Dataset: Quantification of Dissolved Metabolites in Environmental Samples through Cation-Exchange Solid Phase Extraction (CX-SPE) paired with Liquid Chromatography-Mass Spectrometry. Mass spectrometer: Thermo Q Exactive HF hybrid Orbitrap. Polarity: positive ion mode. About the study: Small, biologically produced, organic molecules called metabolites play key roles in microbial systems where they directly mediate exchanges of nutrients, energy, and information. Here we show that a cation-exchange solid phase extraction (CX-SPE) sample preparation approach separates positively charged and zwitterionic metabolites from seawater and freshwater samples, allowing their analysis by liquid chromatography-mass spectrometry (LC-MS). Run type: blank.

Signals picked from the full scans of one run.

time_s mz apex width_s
351 135.067 1.5e4 14
351 226.211 1.5e4 8
352 406.204 3.1e4 36
352 126.077 2.9e4 8
352 146.118 2.6e4 50
352 100.087 2.1e4 24
352 173.071 2.0e4 59
352 504.124 1.7e4 14
352 342.218 1.6e4 13
353 207.018 6.0e4 317
353 98.097 2.6e4 83
353 108.056 2.0e4 30
353 410.375 1.9e4 11
353 94.053 1.7e4 29
353 113.084 1.6e4 51
353 331.187 1.5e4 11
353 385.197 1.5e4 12
355 73.066 2.0e4 5
356 134.118 2.6e4 45
356 154.050 1.6e4 7
357 268.155 2.0e4 20
357 82.066 1.6e4 11
358 217.107 2.0e4 54
358 148.097 1.6e4 7
359 277.155 1.5e4 11
359 191.129 2.1e4 17
359 167.082 1.8e4 18
359 235.913 1.8e4 8
360 86.097 2.8e4 30
360 138.055 2.3e4 67
360 399.972 1.8e4 17
360 218.212 1.8e4 12
360 89.060 1.8e4 5
360 182.118 1.6e4 23
361 343.296 6.3e4 275
361 142.123 2.6e4 65
361 170.129 2.4e4 14
361 126.078 2.3e4 10
361 493.327 2.0e4 18
361 335.159 1.9e4 17
361 536.166 1.9e4 27
361 339.265 1.8e4 13
361 484.059 1.6e4 27
362 132.102 1.1e5 29
362 211.108 2.9e4 38
362 208.170 2.6e4 269
362 590.064 2.5e4 12
362 393.291 2.4e4 11
362 352.047 2.3e4 24
362 273.147 2.2e4 10
362 244.264 2.1e4 51
362 154.087 1.9e4 29
362 524.216 1.8e4 13
362 434.039 1.7e4 12
362 225.123 1.6e4 11
363 371.229 2.1e4 35
363 261.160 2.1e4 42
363 67.030 2.0e4 34
363 251.223 1.7e4 8
363 177.114 1.6e4 18
364 166.050 4.7e4 24
364 663.454 2.3e4 17
364 164.107 2.2e4 65
364 105.034 2.1e4 23
364 464.994 2.0e4 18
364 150.113 1.9e4 50
364 506.040 1.7e4 16
365 186.222 4.2e4 211
365 240.143 2.6e4 15
365 227.184 2.3e4 34
365 163.087 2.2e4 54
365 280.170 2.1e4 55
365 181.034 2.1e4 18
365 255.207 2.1e4 14
365 324.077 2.0e4 11
365 328.202 2.0e4 15
365 286.202 1.8e4 25
366 188.032 3.1e4 27
366 236.082 3.1e4 17
366 245.114 2.1e4 20
366 430.020 2.0e4 11
366 388.254 1.7e4 8
366 135.067 1.5e4 9
367 244.118 2.3e4 63
367 135.102 1.7e4 8
367 115.051 1.6e4 8
368 162.055 2.3e4 22
368 140.959 2.3e4 26
368 91.042 1.7e4 21
368 240.233 1.7e4 7
369 82.946 2.1e4 27
369 153.066 1.7e4 10
370 132.056 2.3e4 7
370 416.374 2.0e4 21
370 300.202 1.9e4 16
370 388.197 1.7e4 11
370 73.066 1.6e4 13
371 153.102 2.5e4 246
371 94.053 1.9e4 14
371 149.060 1.5e4 9
